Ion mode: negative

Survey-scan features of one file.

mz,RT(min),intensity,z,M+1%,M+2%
709.096,1.89,1.6e1,-,-,-
344.036,1.90,7.1e1,-,-,-
649.087,1.90,5.1e1,-,-,-
632.177,1.90,1.9e1,-,-,-
147.026,1.90,1.3e1,-,-,-
514.138,1.91,2.7e1,-,-,-
150.042,1.91,2.3e1,-,-,-
117.019,1.91,1.8e1,-,-,-
119.045,1.91,1.0e1,-,-,-
514.146,1.92,2.5e1,-,-,-
404.058,1.93,2.1e1,-,-,-
620.014,1.93,1.0e1,-,-,-
330.123,1.94,1.2e1,-,-,-
137.008,1.95,5.2e1,-,-,-
100.039,1.95,2.8e1,-,-,-
161.043,1.97,1.5e1,-,-,-
116.924,1.97,1.4e1,-,-,-
131.035,1.97,7.5e0,-,-,-
103.920,1.97,7.1e0,-,-,-
183.010,1.99,2.0e1,-,-,-
935.281,1.99,6.1e0,-,-,-
260.021,2.00,3.6e1,-,-,-
1008.267,2.00,1.3e1,-,-,-
540.038,2.00,1.2e1,-,-,-
389.028,2.00,2.6e1,-,-,-
1007.282,2.00,1.6e1,-,-,-
649.188,2.00,1.5e1,-,-,-
651.095,2.00,8.1e0,-,-,-
102.953,2.00,6.1e0,-,-,-
343.108,2.01,3.9e1,-,-,-
179.048,2.02,1.1e1,-,-,-
102.947,2.02,6.1e0,-,-,-
634.053,2.03,1.7e1,-,-,-
780.232,2.03,8.1e0,-,-,-
745.170,2.03,7.4e0,-,-,-
133.048,2.04,4.1e1,-,-,-
114.052,2.04,2.5e1,-,-,-
183.014,2.04,1.6e1,-,-,-
162.056,2.05,4.1e1,-,-,-
130.084,2.05,5.7e1,-,-,-
